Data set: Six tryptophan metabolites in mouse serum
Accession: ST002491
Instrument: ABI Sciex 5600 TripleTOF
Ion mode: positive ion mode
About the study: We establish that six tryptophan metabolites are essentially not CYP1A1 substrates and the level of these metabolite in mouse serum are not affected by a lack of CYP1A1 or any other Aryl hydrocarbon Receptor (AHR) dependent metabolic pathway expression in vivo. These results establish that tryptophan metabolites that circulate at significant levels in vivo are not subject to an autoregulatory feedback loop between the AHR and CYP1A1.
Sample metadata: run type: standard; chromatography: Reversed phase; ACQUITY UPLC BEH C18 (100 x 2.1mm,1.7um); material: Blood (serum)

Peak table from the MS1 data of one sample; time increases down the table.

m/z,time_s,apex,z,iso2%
855.5590,789,8.7e2,-,-
295.2266,789,7.6e2,-,-
100.9564,789,7.3e2,-,-
331.2103,789,6.7e2,-,-
717.5231,789,6.0e2,-,-
757.1526,791,1.2e3,-,-
179.1424,791,1.0e3,-,-
398.1875,791,6.9e2,-,-
399.7644,794,1.2e3,-,-
790.0423,794,1.1e3,-,-
406.2484,794,1.0e3,-,-
309.2247,794,9.1e2,-,-
518.3198,796,1.3e3,-,-
768.5488,796,1.2e3,-,-
748.5794,796,1.1e3,-,-
849.5323,796,1.1e3,-,-
795.0680,796,8.9e2,-,-
549.2778,796,8.7e2,-,-
388.2543,796,7.6e2,-,-
406.7482,798,1.4e3,-,-
839.5040,798,1.2e3,-,-
854.5572,798,1.1e3,-,-
788.5815,798,1.0e3,-,-
952.5358,798,7.4e2,-,-
870.5467,798,7.1e2,-,-
821.5162,798,7.1e2,-,-
842.5220,801,1.2e3,-,-
413.0731,801,1.2e3,-,-
791.0487,801,1.2e3,-,-
850.4602,801,1.0e3,-,-
143.9588,801,9.9e2,-,-
126.9595,801,8.8e2,-,-
373.2197,803,1.2e3,-,-
786.5213,803,1.1e3,-,-
731.6061,803,8.6e2,-,-
423.7726,803,7.8e2,-,-
84.9944,806,6.4e2,-,-
750.5970,808,1.2e3,-,-
788.5401,808,1.2e3,-,-
842.5791,808,1.2e3,-,-
319.2229,808,1.2e3,-,-
281.2463,808,1.0e3,-,-
843.5110,808,7.7e2,-,-
203.1425,810,1.3e3,-,-
780.0554,810,1.1e3,-,-
881.4803,810,8.7e2,-,-
391.7773,813,1.2e3,-,-
279.2327,813,8.7e2,-,-
786.0270,813,6.5e2,-,-
706.4639,815,1.1e3,-,-
855.5626,815,7.8e2,-,-
285.1322,815,6.9e2,-,-
858.4930,817,8.2e2,-,-
271.1523,817,6.8e2,-,-
724.5215,820,1.3e3,-,-
754.5382,820,1.2e3,-,-
672.3874,820,1.2e3,-,-
632.2741,820,9.3e2,-,-
788.5213,820,9.1e2,-,-
422.2499,820,7.8e2,-,-
438.3795,820,7.4e2,-,-
777.5430,822,1.3e3,-,-
900.5183,822,1.2e3,-,-
634.4094,822,1.2e3,-,-
337.2339,822,1.1e3,-,-
897.5696,822,7.5e2,-,-
866.5827,822,7.3e2,-,-
810.5329,825,1.4e3,-,-
335.2149,825,9.0e2,-,-
184.0730,825,7.1e2,-,-
250.1778,827,1.0e3,-,-
184.9856,827,7.4e2,-,-
799.0238,829,1.0e3,-,-
768.5463,832,1.2e3,-,-
353.1574,832,1.1e3,-,-
391.2855,832,1.1e3,-,-
98.9610,832,8.9e2,-,-
880.5765,832,8.6e2,-,-
904.4802,832,8.4e2,-,-
418.7484,832,8.2e2,-,-
842.5268,832,8.1e2,-,-
871.5426,834,8.1e2,-,-
868.6045,834,8.1e2,-,-
507.3647,834,6.1e2,-,-
297.2425,836,1.2e3,-,-
844.5961,836,1.1e3,-,-
783.4849,836,9.0e2,-,-
432.7543,836,8.2e2,-,-
769.4662,839,1.0e3,-,-
742.5301,839,8.5e2,-,-
620.3932,841,1.4e3,-,-
868.5347,841,1.4e3,1,-
898.5639,841,1.3e3,-,-
423.2718,841,1.2e3,-,-
838.5105,841,1.1e3,-,-
267.1712,841,1.1e3,-,-
877.5931,841,1.1e3,-,-
706.4700,841,1.1e3,-,-
736.5760,841,8.8e2,-,-
389.2491,841,7.7e2,-,-
760.4828,841,7.4e2,-,-
83.9968,844,1.4e3,-,-
797.5250,844,1.3e3,-,-
809.6536,844,1.2e3,-,-
866.5896,844,8.6e2,-,-
813.6087,844,8.3e2,-,-
823.6112,844,7.2e2,-,-
769.5587,844,6.5e2,-,-
908.5868,846,8.8e2,-,-
891.5110,846,7.5e2,-,-
890.5741,846,6.9e2,-,-
838.5577,846,5.4e2,-,-
784.4768,848,1.2e3,-,-
889.5217,848,1.2e3,-,-
846.5528,848,9.1e2,-,-
733.4486,848,6.8e2,-,-
754.5810,851,1.4e3,-,-
905.4831,851,1.3e3,-,-
802.0437,851,1.1e3,-,-
795.0622,851,1.0e3,-,-
825.5855,851,1.0e3,-,-
406.7431,851,9.7e2,-,-
421.7526,851,8.9e2,-,-
447.3857,851,8.8e2,-,-
700.4150,851,6.9e2,-,-
750.5946,853,1.1e3,-,-
730.4633,853,1.1e3,-,-
803.0508,853,9.4e2,-,-
690.4346,853,9.3e2,-,-
679.4367,853,9.2e2,-,-
163.0748,853,9.1e2,-,-
767.5378,853,8.1e2,-,-
686.3992,853,8.0e2,-,-
784.5067,853,6.1e2,-,-
782.4523,855,1.3e3,-,-
403.7788,855,1.2e3,-,-
994.5504,855,1.2e3,-,-
980.5719,855,1.1e3,-,-
798.5268,855,9.4e2,-,-
718.5719,855,9.4e2,-,-
575.5025,855,9.1e2,-,-
811.5259,855,9.0e2,-,-
407.7437,855,8.6e2,-,-
706.4577,855,8.3e2,-,-
389.2550,855,6.5e2,-,-
896.5485,858,1.2e3,-,-
866.5205,858,1.0e3,-,-
392.2261,858,6.8e2,-,-
899.5469,858,6.3e2,-,-
994.5426,860,9.9e2,-,-
891.5498,863,8.6e2,-,-
875.5559,863,7.7e2,-,-
321.2398,863,7.1e2,-,-
826.5326,865,1.4e3,-,-
521.3286,865,1.3e3,-,-
397.7545,865,1.1e3,2,-
900.5232,865,1.1e3,-,-
705.4527,865,1.0e3,-,-
419.2507,865,9.8e2,-,-
867.5906,865,8.4e2,-,-
348.2019,865,7.0e2,-,-
412.7759,865,6.9e2,-,-
115.9641,865,5.0e2,-,-
804.4928,867,1.2e3,-,-
774.5461,867,1.2e3,-,-
892.5345,867,1.2e3,-,-
875.5113,867,9.9e2,-,-
756.4695,867,8.5e2,-,-
319.1631,867,6.6e2,-,-
855.5621,870,1.4e3,-,-
672.4091,870,9.7e2,-,-
894.5429,870,8.9e2,-,-
395.2200,870,8.7e2,-,-
846.6030,870,6.8e2,-,-
520.3410,870,5.5e2,-,-
904.4766,872,1.2e3,-,-
802.5484,872,7.6e2,2,-
811.0374,872,7.0e2,-,-
853.6103,872,6.9e2,-,-
404.2809,872,6.5e2,-,-
319.2236,872,5.9e2,-,-
862.5561,872,4.5e2,-,-
843.5810,874,1.0e3,-,-
609.3930,874,9.7e2,-,-
887.5042,874,8.2e2,-,-
772.5236,874,6.4e2,-,-
418.2542,874,5.3e2,-,-
768.4616,877,1.2e3,-,-
126.9620,877,1.1e3,-,-
890.5446,877,1.1e3,-,-
823.5993,877,9.9e2,-,-
879.5397,877,8.0e2,-,-
848.6150,877,7.2e2,-,-
373.2208,877,7.1e2,-,-
99.9688,877,3.9e2,-,-
777.5739,879,1.3e3,-,-
862.5047,879,1.2e3,-,-
805.0591,879,8.7e2,-,-
928.5495,879,8.2e2,-,-
644.3897,879,6.9e2,-,-
819.0720,879,6.4e2,-,-
482.4032,879,3.8e2,-,-
636.4236,882,1.2e3,-,-
871.5541,882,1.2e3,-,-
546.3566,882,8.0e2,-,-
758.4581,882,7.1e2,-,-
432.2791,882,6.7e2,-,-
897.5657,882,6.6e2,-,-
908.5734,882,6.6e2,-,-
916.5886,882,6.2e2,-,-
886.5251,884,1.2e3,-,-
732.4468,884,1.0e3,-,-
808.0684,884,6.6e2,-,-
770.5003,884,6.4e2,-,-
480.2804,884,6.0e2,-,-
782.0701,886,1.0e3,-,-
724.5253,886,8.4e2,-,-
963.5591,886,7.6e2,1,-
706.4660,886,6.5e2,-,-
412.7682,886,6.1e2,-,-
368.1896,886,4.5e2,-,-
888.5254,889,1.3e3,-,-
815.5564,889,1.1e3,-,-
857.5756,889,1.0e3,-,-
902.5392,889,8.7e2,-,-
700.4169,889,8.6e2,-,-
914.5691,889,5.8e2,-,-
69.9932,889,4.3e2,-,-
90.5067,889,4.1e2,-,-
888.5549,891,1.1e3,-,-
753.5830,891,9.7e2,-,-
283.2636,891,7.8e2,-,-
907.5145,891,6.9e2,-,-
912.5074,891,6.3e2,-,-
404.7818,891,5.7e2,-,-
444.7552,891,4.5e2,-,-
413.7608,891,4.2e2,-,-
810.5317,893,1.0e3,2,-
339.1636,893,8.2e2,-,-
371.2734,893,6.1e2,-,-
911.5091,893,6.0e2,-,-
419.2526,893,6.0e2,-,-
805.6235,893,5.9e2,-,-
734.4557,893,4.8e2,-,-
732.4791,893,4.3e2,-,-
186.2216,893,4.1e2,-,-
100.9563,893,4.0e2,-,-
505.3471,896,1.1e3,-,-
860.6033,896,7.1e2,-,-
793.0510,898,7.4e2,-,-
813.0428,898,7.0e2,-,-
690.4670,898,7.0e2,-,-
905.5537,898,4.8e2,-,-
676.4173,898,4.3e2,-,-
796.0669,898,4.0e2,-,-
815.5674,901,1.4e3,-,-
880.5802,901,8.7e2,-,-
853.6028,901,6.6e2,-,-
546.3579,901,6.3e2,-,-
876.5000,901,5.7e2,-,-
656.3895,901,5.1e2,-,-
138.9764,901,3.4e2,-,-
682.4660,903,7.8e2,-,-
652.4162,903,6.4e2,-,-
406.7510,903,5.9e2,-,-
905.4875,903,5.7e2,-,-
217.1056,903,3.3e2,-,-
97.9997,903,2.9e2,-,-
226.1803,908,4.8e2,-,-
807.0572,910,8.1e2,-,-
916.5820,910,6.7e2,-,-
676.4529,910,5.8e2,-,-
115.9635,910,3.3e2,-,-
634.4067,912,1.0e3,-,-
706.4617,912,8.4e2,-,-
837.6112,912,8.2e2,-,-
816.0559,912,7.0e2,-,-
754.5838,912,6.6e2,-,-
782.0945,912,5.6e2,-,-
422.2541,912,5.1e2,-,-
875.5757,915,1.2e3,-,-
738.5130,915,8.4e2,-,-
416.7817,915,7.1e2,-,-
726.4293,915,6.9e2,-,-
716.4490,915,6.6e2,-,-
881.4938,915,6.4e2,-,-
893.5280,915,5.4e2,-,-
844.5338,917,1.4e3,-,-
963.5666,917,7.1e2,-,-
880.4891,917,6.1e2,-,-
893.5941,917,5.9e2,-,-
950.5101,917,5.8e2,-,-
912.5245,917,5.7e2,-,-
828.0546,917,5.0e2,-,-
751.6053,917,4.5e2,-,-
826.5421,920,1.3e3,-,-
754.5369,920,1.0e3,1,-
889.5312,920,8.9e2,-,-
892.5418,920,8.6e2,-,-
383.3184,920,8.2e2,-,-
590.4260,920,7.6e2,-,-
634.4498,920,5.5e2,-,-
733.6085,920,5.1e2,-,-
601.5192,920,5.0e2,-,-
371.1017,920,3.7e2,-,-
882.5766,922,7.8e2,-,-
838.0438,922,6.6e2,-,-
730.5425,922,6.4e2,-,-
944.5483,922,6.3e2,-,-
666.4337,922,6.2e2,-,-
732.4788,922,5.8e2,-,-
824.0413,924,1.3e3,1,-
857.5735,924,9.9e2,-,-
909.4978,924,7.1e2,-,-
876.5141,924,6.3e2,-,-
421.7972,924,6.1e2,-,-
434.7584,924,4.6e2,-,-
609.3935,927,9.8e2,-,-
866.5870,927,9.3e2,-,-
764.5532,927,8.6e2,-,-
831.0617,927,8.5e2,-,-
913.5223,927,8.1e2,1,-
315.1792,927,5.4e2,-,-
875.5645,929,1.2e3,-,-
837.5463,929,1.1e3,-,-
648.4244,929,9.2e2,-,-
743.5791,929,8.8e2,-,-
916.5937,929,6.8e2,-,-
429.3737,929,4.9e2,-,-
626.3996,929,4.5e2,-,-
897.5474,931,1.1e3,-,-
891.5385,931,1.0e3,-,-
843.0483,931,8.2e2,-,-
806.0073,931,8.1e2,-,-
877.5182,931,7.5e2,-,-
800.0406,931,5.9e2,-,-
931.4902,931,5.6e2,-,-
732.6085,934,1.3e3,-,-
880.5617,934,1.2e3,-,-
357.3018,934,1.1e3,-,-
843.5643,934,8.8e2,-,-
435.7709,934,8.1e2,-,-
876.5362,934,8.0e2,-,-
821.5427,934,5.8e2,-,-
799.6025,936,1.2e3,-,-
817.0540,936,8.3e2,-,-
726.4285,936,6.0e2,-,-
797.5152,936,5.6e2,-,-
765.5520,936,5.5e2,-,-
820.0681,939,1.0e3,-,-
441.2092,939,8.5e2,-,-
878.5594,939,8.2e2,-,-
898.4745,939,7.7e2,-,-
319.1630,939,6.9e2,-,-
853.6067,939,6.2e2,-,-
774.5440,941,1.3e3,-,-
860.5545,941,1.3e3,-,-
847.5334,941,1.2e3,-,-
726.5426,941,1.2e3,-,-
650.4369,941,1.2e3,-,-
829.0440,941,1.2e3,-,-
907.5704,941,1.1e3,-,-
897.5609,941,9.9e2,-,-
860.6076,941,9.9e2,-,-
716.5549,941,9.0e2,-,-
928.5512,941,8.2e2,-,-
813.6083,941,8.2e2,-,-
815.0417,941,7.6e2,-,-
823.0344,943,1.4e3,-,-
433.7558,943,1.3e3,-,-
864.5546,943,1.2e3,-,-
857.5893,943,1.2e3,-,-
650.4300,943,1.1e3,-,-
718.4662,943,1.0e3,-,-
799.5471,943,9.2e2,-,-
837.0251,946,9.1e2,-,-
421.7553,946,9.1e2,-,-
438.3826,946,8.3e2,-,-
388.1660,946,7.3e2,-,-
884.4995,946,7.0e2,-,-
100.9572,946,5.3e2,-,-
502.3289,948,1.2e3,-,-
443.3361,948,1.0e3,-,-
706.4627,948,1.0e3,-,-
873.5680,948,8.0e2,-,-
857.5333,948,7.9e2,-,-
732.6030,950,1.3e3,-,-
717.5348,950,1.0e3,-,-
215.1251,950,4.7e2,-,-
424.7780,953,1.2e3,-,-
750.5985,953,1.2e3,-,-
721.5542,953,9.7e2,-,-
809.5231,953,9.3e2,-,-
771.6202,953,9.2e2,-,-
869.5429,953,9.0e2,-,-
944.5444,953,7.4e2,-,-
799.5316,955,1.4e3,-,-
386.1716,955,1.3e3,-,-
746.4592,955,1.2e3,-,-
798.5582,955,9.9e2,-,-
